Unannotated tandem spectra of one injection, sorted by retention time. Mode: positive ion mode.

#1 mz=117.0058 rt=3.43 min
76.0406:174
100.0763:208
106.9999:287
113.9634:96
117.0056:999

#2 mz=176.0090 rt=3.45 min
98.9857:32
115.0775:58
115.9914:76
116.0076:158
125.0110:88
137.0062:79
146.0064:999
147.0042:156
158.0028:35
158.9791:36

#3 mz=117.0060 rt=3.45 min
76.0415:149
97.9841:175
98.0619:159
105.9986:149
107.9999:149
108.9972:117
114.9878:154
117.0055:999

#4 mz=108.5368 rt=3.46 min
78.0023:634
80.0462:174
86.0040:412
87.0040:618
95.0096:999
98.0180:491
104.0157:618

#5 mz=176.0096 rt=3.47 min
102.0663:38
116.0087:101
125.0114:158
126.0085:124
135.0779:50
137.0029:110
137.0750:30
145.9364:55
145.9590:79
146.0068:999
147.0026:160
149.0234:52
152.0169:31
153.0253:32
155.0087:63
156.0112:31

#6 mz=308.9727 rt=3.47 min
113.0584:142
121.0259:184
165.0909:108
170.9533:319
172.9442:118
172.9940:191
188.9664:198
190.9631:177
197.0436:239
217.0848:163
230.9538:191
232.9632:114
248.9102:97
248.9703:999
250.9683:118
265.0049:94
274.0915:146
276.0885:94
280.0849:135
285.0717:135
292.0992:194
307.1624:187

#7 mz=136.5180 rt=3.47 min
79.0179:99
87.8944:85
106.9876:129
108.0144:154
114.9855:144
116.0054:924
117.0055:199
123.9945:403
125.0117:999
125.9710:119

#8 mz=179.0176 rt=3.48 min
79.0239:35
80.0144:30
100.0714:46
101.0030:999
101.0983:48
102.9697:48
116.0084:46
119.0498:93
125.0126:38
138.9529:41
147.0430:49
151.0174:38
155.9754:38
179.0146:57

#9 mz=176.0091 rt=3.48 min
116.0067:99
125.0094:130
137.0009:91
138.0008:64
146.0080:999
147.0047:122
152.0699:38
176.0085:41

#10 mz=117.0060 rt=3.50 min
76.9341:191
77.0000:416
79.0232:183
95.0087:266
96.0160:250
101.0585:200
107.0037:799
108.1415:158
108.9995:208
109.0229:200
112.1243:258
112.1388:241
113.9671:258
117.0042:999

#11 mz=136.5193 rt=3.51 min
79.0224:280
91.0545:91
116.0055:901
123.9892:189
125.0101:999
126.0051:378

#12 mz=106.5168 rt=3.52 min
86.0034:638
90.9470:999
95.0081:888
101.0140:777

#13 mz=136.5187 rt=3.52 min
79.0171:60
91.0554:94
95.0098:256
106.9979:40
115.9827:77
116.0067:999
117.9593:68
123.9913:276
125.0102:791
125.8496:46
126.0078:88
132.9995:85

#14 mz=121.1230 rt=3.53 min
86.0619:155
88.0239:155
95.0088:798
104.0129:160
105.0694:216
107.0178:232
108.9900:160
109.0189:592
111.9642:319
118.0259:999

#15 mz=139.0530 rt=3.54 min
79.0219:802
106.9994:267
107.9811:70
108.9978:53
116.0051:999
116.0575:63
116.9676:56
117.0058:265
118.0034:46
122.0645:49
123.0774:68
124.1096:80
125.0104:960
126.0086:78
127.0048:143
139.0555:56

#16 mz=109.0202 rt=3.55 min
76.9985:210
78.0198:149
83.0182:97
86.0035:548
87.0048:999
95.0071:123
96.0105:435
97.9534:164
99.0098:230
107.0184:143
109.0217:302

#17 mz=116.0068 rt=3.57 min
107.0042:58
116.0054:999

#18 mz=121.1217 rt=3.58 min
76.9991:110
79.0071:97
79.0757:101
80.0257:101
86.0042:122
92.9972:59
95.0098:805
97.0335:202
99.0052:97
104.0118:354
107.0190:240
109.0222:438
117.9992:101
118.0253:999

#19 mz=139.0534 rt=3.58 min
77.0002:62
79.0216:999
81.0178:65
86.0019:108
95.0071:78
96.9374:57
102.9571:59
106.9990:180
115.0055:75
116.0081:600
116.0373:89
117.0021:154
120.9967:73
121.0702:94
125.0106:967
126.0089:331
127.0119:172
128.0178:67
134.0080:35

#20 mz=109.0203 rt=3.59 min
86.0038:742
87.0034:351
95.0107:351
96.0091:999
98.0150:472
99.0156:432
103.9966:310
104.0129:391
105.0126:486
109.0224:635

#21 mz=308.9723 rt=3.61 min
97.1086:102
136.9747:282
152.9443:339
154.9801:140
170.9569:444
172.9959:122
184.0585:125
188.9667:356
190.9643:179
230.9606:230
247.8693:114
248.9670:999
250.9670:259
266.9828:222
274.0894:421
275.2085:162
285.0680:182
286.0755:174
286.1128:168
292.1166:148
293.7303:105
307.2221:122

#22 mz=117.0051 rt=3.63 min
85.9470:124
93.0320:60
95.0096:149
95.0310:119
98.0009:139
98.0652:184
104.0051:159
106.9997:273
117.0060:999

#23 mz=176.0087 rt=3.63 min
99.0400:34
100.0810:56
109.0160:45
116.0029:201
117.9974:42
125.0090:76
126.0107:41
133.0033:42
135.1013:45
136.9635:39
137.0030:174
146.0069:999
147.0045:150
158.9613:31
172.9458:35
173.0506:36

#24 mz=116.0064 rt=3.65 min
79.0187:46
106.9908:78
116.0064:999

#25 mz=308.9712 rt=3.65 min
136.0345:139
152.9457:204
154.9837:287
159.0109:199
170.9499:222
174.0092:139
188.9258:153
188.9659:550
191.0220:254
204.1008:171
206.9644:143
214.9904:222
226.0877:190
232.9991:162
248.9726:999
250.9727:287
266.9870:217
271.1432:148
274.1069:319
285.0684:291
292.0979:222
300.0294:143

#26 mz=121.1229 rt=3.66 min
76.9985:292
79.0205:392
79.0754:149
86.0028:160
95.0079:342
97.0296:353
100.0188:226
104.0166:624
110.0148:61
118.0242:999
121.1197:210

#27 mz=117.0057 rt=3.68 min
95.0061:52
98.0590:100
104.0162:247
104.9928:133
106.0184:176
113.0412:185
117.0065:999

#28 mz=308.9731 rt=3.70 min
112.0863:88
129.0585:85
136.9732:215
152.9455:106
154.9833:101
158.0860:98
167.0366:119
170.9568:171
172.9529:114
172.9981:91
188.9662:135
192.1843:93
203.9585:91
230.9588:166
233.0012:272
248.9684:999
250.9672:173
256.0803:93
266.9562:104
266.9821:272
274.0933:171
275.0896:93

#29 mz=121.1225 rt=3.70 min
79.0259:378
95.0103:739
96.0063:409
97.9968:315
104.0161:220
107.0171:732
109.0190:873
109.0525:244
118.0226:999
119.0213:228
121.1254:173

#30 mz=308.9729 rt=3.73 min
76.9329:112
121.0119:144
126.0702:108
152.0699:132
152.9413:188
154.9833:316
170.0450:184
170.9523:344
172.9500:212
172.9969:160
188.9677:739
190.9623:260
206.9754:272
207.0387:120
227.9793:148
230.9551:272
239.0692:112
248.9702:999
250.9543:172
266.9795:320
275.0991:216
285.0660:144

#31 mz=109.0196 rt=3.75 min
77.9983:180
81.0375:168
86.0031:135
87.0045:589
88.0239:185
91.0540:118
95.0117:342
96.0090:999
98.0165:600
102.0452:62
104.0160:359
105.0154:123
105.9983:320
107.0288:275
109.0181:337

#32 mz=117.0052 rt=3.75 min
97.9972:355
117.0016:999

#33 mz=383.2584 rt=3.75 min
83.0870:47
136.0744:97
162.1260:105
169.0204:55
169.1076:79
179.0196:97
192.9140:55
203.0462:68
214.9653:58
223.0298:92
240.2285:50
263.0860:47
278.1283:68
281.0367:45
305.0653:71
315.0779:53
316.8510:55
327.7973:60
328.6666:66
360.9313:47
381.2477:239
383.2582:999

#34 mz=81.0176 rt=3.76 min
76.5197:309
79.0159:907
81.0169:999

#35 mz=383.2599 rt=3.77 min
136.9746:51
156.9462:53
163.0925:84
215.0204:36
222.9756:39
229.0661:90
235.0156:95
261.1050:56
263.1665:70
280.9393:51
303.0852:51
323.0573:59
325.0039:59
340.9462:48
362.4492:81
365.2379:45
370.8267:53
378.2370:93
381.2466:149
383.2579:999

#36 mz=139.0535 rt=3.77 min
79.0213:974
80.0274:73
86.0033:71
95.0527:81
107.0156:78
116.0048:994
116.1585:58
117.0047:232
117.9932:61
121.0637:40
125.0106:999
125.0585:61
126.0094:151
134.0135:86
134.9761:48

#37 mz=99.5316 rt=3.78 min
77.9987:95
81.0177:164
87.0036:689
95.0084:698
96.0057:999

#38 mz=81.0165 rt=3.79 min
76.5169:174
81.0195:999

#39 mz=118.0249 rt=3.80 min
94.0087:543
98.9726:368
100.9332:403
107.8970:351
109.0167:456
116.0039:999
118.0266:456

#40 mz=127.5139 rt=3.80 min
84.9586:116
90.9495:97
107.9983:106
110.0627:121
114.0455:121
116.0062:999
116.1423:121
117.0049:391
123.9935:444
124.0232:72
124.9791:203
125.0091:787
125.0291:164
126.0111:121

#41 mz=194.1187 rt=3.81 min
79.0242:88
114.0891:91
116.9659:101
125.9147:88
126.0448:68
135.0449:81
135.1171:78
140.0804:78
151.0900:84
152.9885:97
153.9418:78
165.1011:84
167.0169:97
170.9563:68
172.9797:104
177.0119:58
185.0048:91
188.9648:58
189.9976:88
194.1199:999

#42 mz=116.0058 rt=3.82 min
91.9460:55
107.0044:70
114.0443:78
116.0065:999

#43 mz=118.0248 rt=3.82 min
75.0425:375
86.0258:281
95.0112:624
98.9773:655
101.0590:359
105.0130:515
105.9200:406
108.0183:796
109.8851:296
110.0131:687
115.0246:500
116.0098:999
118.0266:843

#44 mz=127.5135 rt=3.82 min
84.9583:50
96.9958:89
104.9498:39
107.0011:92
108.1225:96
112.9538:68
115.9848:124
116.0044:821
117.0049:519
123.9762:43
123.9920:96
124.9896:92
125.0097:999

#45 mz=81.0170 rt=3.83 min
79.0193:479
81.0171:999

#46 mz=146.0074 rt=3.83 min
104.0226:35
107.0029:34
113.9891:29
116.0074:296
120.9788:43
122.0210:59
122.9905:49
123.9920:79
124.0273:27
125.0109:211
134.0170:36
135.0231:66
135.9991:33
136.0200:36
136.9989:71
137.1597:33
146.0077:999

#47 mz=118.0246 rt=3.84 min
77.9979:105
79.0220:72
103.9980:141
104.0138:118
107.9993:92
109.0234:115
115.0268:92
116.0044:999
116.1018:82

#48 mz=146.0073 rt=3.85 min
76.9977:54
106.9987:72
114.9877:29
116.0041:279
116.0908:100
121.9665:31
122.0044:43
122.0206:33
123.9922:301
125.0104:382
128.9711:36
129.0376:38
139.0267:54
146.0066:999

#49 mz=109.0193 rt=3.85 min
87.0053:999
90.0006:90
95.0094:769
96.0101:429
98.0145:402
99.0112:148
104.0370:70
107.0190:199

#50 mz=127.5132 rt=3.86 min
109.0663:63
114.9786:54
116.0058:999
116.0779:97
116.9759:69
117.0056:459
123.9921:184
124.9932:91
125.0121:492

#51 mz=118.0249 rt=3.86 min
78.0154:64
90.9037:45
101.0533:86
106.0005:64
115.0246:103
116.0065:999
116.0294:81
116.1456:92
118.0266:84

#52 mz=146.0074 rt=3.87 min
76.9985:34
79.0234:52
80.0263:33
90.9484:29
91.8811:17
98.0353:19
104.0447:28
115.0981:26
116.0065:105
116.1419:23
117.0032:22
121.9638:28
122.9958:40
123.9941:141
125.0120:155
126.0286:32
129.1245:21
134.9231:16
137.0047:99
146.0073:999

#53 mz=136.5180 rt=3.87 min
78.0147:89
79.0192:69
83.9746:78
106.9999:121
108.0155:101
116.0071:999
117.0017:144
119.9685:86
123.9891:98
125.0103:884
126.0094:98
134.0545:81

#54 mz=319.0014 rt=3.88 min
84.9593:399
162.9739:647
165.9595:107
180.9836:962
181.0434:151
181.1465:84
181.9625:80
182.9861:80
194.9483:80
199.0009:386
199.9982:121
200.9798:90
201.0788:97
210.9697:84
215.0196:87
232.1231:101
240.9866:999
243.0244:107
251.1975:87
258.9996:453
261.1192:148
290.0165:87

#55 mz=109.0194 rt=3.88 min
78.0000:176
86.0050:224
87.0048:999
95.0084:281
95.9858:86
96.0098:595
105.0117:67
105.9934:57
107.0418:62
107.1045:105

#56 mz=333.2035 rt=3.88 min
114.0543:94
123.1169:136
143.0187:119
145.0485:123
159.0062:119
177.0188:106
188.9667:102
191.9837:119
197.9696:174
215.0166:115
228.1282:111
233.0682:136
243.0819:145
246.9276:111
255.1030:98
271.1259:128
290.9730:106
292.8712:98
314.0858:174
317.0938:128
331.1967:102
333.2054:999

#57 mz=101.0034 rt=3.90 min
76.9988:44
79.0190:328
86.0055:160
88.0236:999
88.0926:136
95.0084:276
97.0285:845
101.0036:578

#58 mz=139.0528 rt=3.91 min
79.0214:881
79.0632:52
79.1064:52
80.0185:52
107.9946:97
115.0228:68
116.0043:999
116.1067:136
117.0060:222
118.0000:89
119.0098:52
125.0103:748
126.0078:37
127.0076:34
128.0044:78

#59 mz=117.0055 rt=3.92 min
95.0096:431
105.9957:245
107.0032:176
113.9625:186
114.0205:235
117.0039:999

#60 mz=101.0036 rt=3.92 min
79.0217:113
88.0246:999
95.0074:67
97.0281:728
98.0157:73
101.0033:733

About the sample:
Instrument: maXis
Run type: blank
Study: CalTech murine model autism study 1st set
